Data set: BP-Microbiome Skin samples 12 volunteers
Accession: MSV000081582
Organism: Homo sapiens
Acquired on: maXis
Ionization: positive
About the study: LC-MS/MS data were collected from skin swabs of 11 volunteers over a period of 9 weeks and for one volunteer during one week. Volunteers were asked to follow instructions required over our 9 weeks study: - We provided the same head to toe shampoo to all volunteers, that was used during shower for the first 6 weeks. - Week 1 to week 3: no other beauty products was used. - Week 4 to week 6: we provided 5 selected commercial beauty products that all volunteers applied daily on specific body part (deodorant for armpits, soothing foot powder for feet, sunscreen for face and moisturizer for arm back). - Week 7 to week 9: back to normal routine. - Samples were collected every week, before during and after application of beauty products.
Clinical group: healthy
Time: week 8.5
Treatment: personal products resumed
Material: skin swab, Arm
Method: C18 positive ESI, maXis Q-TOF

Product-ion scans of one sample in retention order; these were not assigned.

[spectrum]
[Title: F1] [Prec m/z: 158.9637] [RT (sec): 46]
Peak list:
90.9462 [9]
97.9691 [58]
113.9639 [53]
115.9777 [13]
131.9741 [60]
136.9542 [9]
139.9620 [12]
141.9577 [100]
143.1044 [7]
149.9850 [14]

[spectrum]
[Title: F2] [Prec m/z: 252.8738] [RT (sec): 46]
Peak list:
107.9901 [92]
172.8665 [75]
213.8910 [45]
213.9259 [93]
215.8960 [51]
216.8669 [64]
226.9018 [100]
234.9311 [84]
249.8969 [81]
252.8731 [60]

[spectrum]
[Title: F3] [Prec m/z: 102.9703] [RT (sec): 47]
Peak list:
79.0181 [63]
88.0229 [90]
97.0298 [100]

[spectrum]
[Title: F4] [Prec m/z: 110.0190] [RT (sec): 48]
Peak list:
77.9965 [52]
87.0041 [86]
88.0202 [58]
95.9759 [32]
96.0076 [100]
98.0140 [58]
98.9807 [11]
99.0109 [71]
108.0190 [42]
110.0200 [52]

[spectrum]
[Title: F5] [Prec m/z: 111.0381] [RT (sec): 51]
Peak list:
87.0042 [100]
88.0226 [81]
90.0032 [12]
96.0070 [86]
97.0265 [65]
99.0124 [86]
100.1093 [18]

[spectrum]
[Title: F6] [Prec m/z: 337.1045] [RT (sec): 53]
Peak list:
161.0342 [34]
185.0038 [40]
210.9272 [18]
274.2536 [22]
302.3701 [46]
311.8458 [46]
335.1257 [42]
337.1093 [100]

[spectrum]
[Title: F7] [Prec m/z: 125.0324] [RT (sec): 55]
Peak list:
81.0723 [95]
96.9756 [100]
97.0069 [59]
99.0262 [94]
99.0816 [94]
102.9900 [94]
106.9883 [97]
125.0290 [65]

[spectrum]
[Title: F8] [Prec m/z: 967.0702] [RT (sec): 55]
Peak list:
288.9135 [37]
297.9510 [42]
658.0392 [39]
692.8332 [47]
714.1823 [41]
763.7634 [42]
774.2819 [41]
789.9847 [37]
855.0163 [37]
922.0040 [100]

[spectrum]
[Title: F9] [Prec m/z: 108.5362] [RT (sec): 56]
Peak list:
87.0034 [48]
89.5059 [42]
96.0109 [45]
98.5115 [100]
98.8107 [24]
99.5333 [73]
99.5491 [18]

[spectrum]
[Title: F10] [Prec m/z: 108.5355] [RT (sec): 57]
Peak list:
90.9486 [100]
95.9973 [35]
100.1391 [79]

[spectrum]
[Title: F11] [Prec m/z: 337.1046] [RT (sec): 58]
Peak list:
87.0813 [40]
152.0044 [35]
155.1059 [26]
206.8872 [26]
255.0147 [21]
268.9950 [35]
291.0937 [33]
311.1334 [28]
317.9237 [37]
337.1000 [100]

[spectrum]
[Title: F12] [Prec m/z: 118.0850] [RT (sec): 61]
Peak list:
106.5180 [31]
118.0858 [100]
